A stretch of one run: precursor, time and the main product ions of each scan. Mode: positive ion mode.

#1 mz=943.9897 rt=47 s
265.042 (418)
333.238 (369)
438.366 (206)
456.898 (262)
464.090 (170)
614.884 (85)
692.007 (149)
692.871 (170)
714.459 (241)
752.846 (277)
757.812 (106)
800.099 (270)
816.366 (270)
897.356 (184)
943.996 (1000)

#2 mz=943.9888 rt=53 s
345.122 (259)
438.758 (204)
462.261 (157)
480.732 (250)
481.085 (157)
493.775 (269)
500.904 (407)
634.874 (278)
661.384 (370)
761.142 (241)
777.954 (278)
835.016 (306)
872.742 (231)
943.995 (1000)

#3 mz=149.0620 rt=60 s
97.968 (276)
129.955 (259)
149.064 (1000)

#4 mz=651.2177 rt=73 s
285.112 (421)
337.101 (1000)
385.956 (355)
439.087 (157)
471.520 (132)
485.035 (372)
491.218 (331)
492.953 (207)
506.008 (240)
523.903 (298)
567.416 (240)
572.567 (322)
585.450 (347)
614.035 (256)

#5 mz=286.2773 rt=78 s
101.053 (635)
149.129 (808)
159.133 (923)
171.163 (250)
177.058 (789)
214.063 (1000)
215.201 (635)
216.206 (750)
230.122 (192)
243.065 (731)
243.239 (981)
244.993 (731)
246.153 (231)
253.198 (404)
257.261 (385)
258.249 (635)
265.907 (481)
267.175 (596)
271.158 (731)
272.264 (827)
282.751 (423)
284.152 (538)

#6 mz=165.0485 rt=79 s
82.909 (85)
103.056 (403)
105.035 (1000)
114.897 (124)
138.090 (295)
149.061 (202)
163.075 (287)

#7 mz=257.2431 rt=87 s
95.084 (741)
97.101 (672)
100.077 (604)
105.048 (586)
109.119 (638)
132.092 (707)
137.135 (586)
163.125 (741)
163.153 (1000)
164.991 (672)
179.178 (759)
184.920 (604)
185.150 (862)
186.917 (224)
200.058 (569)
217.922 (621)
219.211 (690)
229.218 (914)

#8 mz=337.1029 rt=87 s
100.979 (21)
155.092 (134)
157.083 (165)
245.077 (148)
281.154 (137)
288.906 (161)
291.102 (113)
293.058 (127)
293.276 (155)
295.184 (127)
306.263 (175)
309.210 (144)
312.977 (117)
313.713 (144)
314.842 (196)
337.104 (1000)

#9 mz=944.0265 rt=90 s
379.446 (154)
472.096 (154)
486.870 (795)
504.939 (692)
595.102 (795)
649.522 (1000)
669.218 (666)
687.240 (256)
702.387 (564)
803.926 (872)
824.993 (410)
827.408 (846)
830.238 (1000)
845.013 (436)
859.499 (436)
876.327 (590)
940.987 (1000)

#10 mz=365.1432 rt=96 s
178.021 (760)
242.907 (667)
252.951 (760)
260.946 (204)
293.941 (296)
309.143 (1000)
319.162 (556)
346.150 (667)
348.119 (741)
363.177 (778)
363.214 (889)
363.226 (667)
363.235 (815)

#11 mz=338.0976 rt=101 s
114.090 (199)
187.846 (163)
219.968 (163)
279.121 (206)
281.060 (206)
289.169 (170)
295.013 (340)
296.184 (277)
299.295 (220)
313.132 (248)
314.140 (206)
338.102 (1000)

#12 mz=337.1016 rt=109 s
145.105 (35)
175.070 (113)
183.089 (68)
197.224 (41)
199.183 (50)
209.078 (63)
245.944 (56)
253.176 (81)
261.119 (94)
277.213 (53)
281.003 (99)
281.170 (68)
283.937 (91)
289.176 (50)
291.126 (50)
293.051 (83)
295.197 (65)
295.838 (45)
301.292 (66)
311.177 (35)
316.150 (81)
329.199 (75)
331.174 (81)
334.974 (48)
335.123 (60)
335.225 (58)
337.104 (1000)

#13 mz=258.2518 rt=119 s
111.110 (486)
125.098 (594)
128.995 (459)
160.144 (405)
189.081 (554)
197.043 (689)
239.150 (594)
256.129 (554)
256.222 (432)
258.250 (1000)

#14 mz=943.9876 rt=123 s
78.957 (260)
214.104 (99)
235.092 (211)
272.964 (394)
273.978 (268)
392.900 (197)
405.879 (317)
413.736 (310)
419.492 (303)
575.934 (42)
598.111 (63)
639.023 (218)
653.642 (289)
712.439 (331)
725.637 (141)
737.448 (260)
760.390 (85)
783.454 (190)
784.691 (42)
812.373 (232)
882.341 (190)
926.978 (113)
943.979 (1000)

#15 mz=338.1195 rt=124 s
127.148 (790)
149.013 (527)
183.135 (1000)
189.815 (737)
228.071 (439)
263.208 (825)
279.005 (772)
300.353 (895)
303.171 (439)
309.133 (579)
313.199 (491)
315.160 (561)
323.207 (790)
333.915 (632)
336.151 (544)
336.330 (527)

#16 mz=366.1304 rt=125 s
219.143 (679)
223.921 (698)
237.018 (887)
268.860 (547)
283.126 (717)
289.010 (830)
302.728 (755)
309.130 (472)
332.904 (717)
343.172 (472)
348.175 (490)
352.960 (396)
356.807 (472)
358.878 (1000)
364.263 (547)

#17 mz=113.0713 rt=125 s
113.074 (1000)

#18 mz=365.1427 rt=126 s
159.111 (299)
187.029 (290)
244.100 (327)
255.121 (122)
272.965 (290)
281.142 (496)
281.174 (308)
283.023 (402)
284.142 (1000)
285.281 (308)
297.168 (467)
302.153 (318)
307.271 (402)
313.136 (150)
319.134 (364)
363.117 (411)

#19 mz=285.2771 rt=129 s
103.078 (202)
111.083 (299)
111.110 (276)
113.021 (224)
121.101 (254)
125.094 (679)
133.002 (291)
139.117 (313)
151.002 (343)
167.140 (366)
187.170 (492)
197.048 (202)
201.194 (261)
203.016 (381)
206.960 (440)
210.191 (336)
215.052 (231)
215.195 (291)
222.055 (284)
223.246 (239)
224.863 (239)
226.214 (269)
243.233 (321)
244.990 (276)
247.166 (328)
248.244 (313)
257.245 (784)
258.739 (231)
265.129 (284)
265.258 (313)
267.100 (306)
267.159 (202)
277.067 (276)
283.116 (179)
283.141 (455)
285.275 (1000)

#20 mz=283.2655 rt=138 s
125.099 (1000)
151.012 (943)
166.169 (887)
173.088 (585)
174.891 (698)
181.169 (812)
226.221 (453)
231.181 (924)
234.056 (623)
239.193 (415)
243.230 (660)
257.236 (472)
265.178 (773)
265.256 (962)
277.930 (396)
281.144 (566)
281.318 (717)

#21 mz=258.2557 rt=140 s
97.062 (792)
109.103 (1000)
156.989 (563)
158.832 (583)
159.156 (958)
163.069 (938)
179.170 (458)
201.188 (854)
215.058 (875)
237.159 (812)
245.199 (500)
256.254 (687)

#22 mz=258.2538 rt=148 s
109.096 (315)
115.110 (667)
184.003 (796)
220.205 (796)
227.074 (704)
237.018 (241)
240.126 (537)
241.111 (426)
247.228 (926)
253.210 (1000)

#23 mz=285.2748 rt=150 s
123.120 (661)
125.094 (790)
159.141 (790)
181.118 (725)
192.035 (323)
215.198 (274)
219.213 (839)
234.235 (823)
242.219 (855)
243.233 (564)
244.999 (645)
248.240 (774)
257.250 (613)
265.239 (661)
266.005 (435)
266.151 (694)
268.236 (274)
271.260 (887)
283.154 (1000)
283.257 (758)

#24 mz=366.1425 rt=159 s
97.099 (235)
118.076 (316)
119.021 (309)
121.929 (74)
128.968 (316)
134.011 (215)
165.129 (262)
221.163 (195)
239.039 (235)
250.116 (215)
254.028 (215)
275.169 (342)
279.168 (121)
299.144 (148)
300.143 (289)
308.255 (255)
327.839 (121)
346.124 (302)
364.411 (289)
366.140 (1000)

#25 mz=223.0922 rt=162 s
97.968 (266)
141.955 (247)
163.211 (195)
168.104 (195)
173.882 (383)
179.112 (279)
182.984 (266)
183.928 (221)
188.119 (240)
197.007 (78)
199.065 (299)
205.080 (91)
207.095 (312)
207.133 (240)
211.196 (175)
223.094 (1000)

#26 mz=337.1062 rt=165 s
164.061 (94)
178.098 (60)
181.018 (89)
219.151 (110)
224.156 (86)
247.131 (86)
250.821 (102)
251.190 (104)
277.219 (117)
279.793 (110)
305.066 (107)
317.120 (60)
321.324 (107)
327.969 (57)
334.103 (110)
335.144 (76)
335.214 (102)
337.105 (1000)

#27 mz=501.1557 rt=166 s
136.072 (119)
152.984 (89)
159.078 (114)
165.049 (103)
171.111 (111)
185.093 (103)
195.108 (151)
199.216 (86)
207.146 (135)
219.072 (132)
234.079 (119)
247.936 (97)
253.102 (103)
258.130 (122)
261.116 (103)
281.140 (86)
281.353 (108)
284.158 (84)
303.087 (119)
308.674 (108)
327.209 (146)
342.066 (138)
349.089 (97)
350.291 (89)
379.085 (89)
402.078 (105)
418.233 (138)
423.684 (132)
435.221 (124)
452.174 (97)
457.029 (111)
462.256 (124)
473.285 (122)
480.264 (119)
499.136 (92)
501.158 (1000)

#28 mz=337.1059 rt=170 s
87.077 (93)
104.028 (110)
136.051 (104)
160.086 (164)
189.098 (99)
203.799 (144)
219.134 (113)
221.071 (62)
225.114 (85)
233.842 (110)
241.145 (104)
268.837 (79)
277.127 (90)
313.146 (93)
317.114 (102)
333.191 (45)
335.254 (104)
337.105 (1000)

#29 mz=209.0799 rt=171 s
93.992 (248)
108.997 (44)
123.079 (387)
145.105 (299)
151.960 (299)
167.107 (285)
170.141 (299)
177.035 (44)
191.076 (307)
195.128 (131)
209.079 (1000)

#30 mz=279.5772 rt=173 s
107.083 (140)
127.074 (248)
134.974 (280)
145.002 (204)
156.164 (38)
165.085 (178)
166.084 (185)
169.052 (287)
185.925 (198)
190.771 (140)
195.065 (178)
207.132 (96)
209.073 (210)
231.093 (217)
243.050 (153)
259.062 (1000)
263.007 (255)
263.095 (204)
268.067 (236)
277.087 (280)

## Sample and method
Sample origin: Homo sapiens
Instrument: maXis
Sample: material: skin swab; method: electrospray ionization (positive), C18 reverse phase, maXis Impact; clinical group: healthy; extract: ethanol-water (1:1)
Data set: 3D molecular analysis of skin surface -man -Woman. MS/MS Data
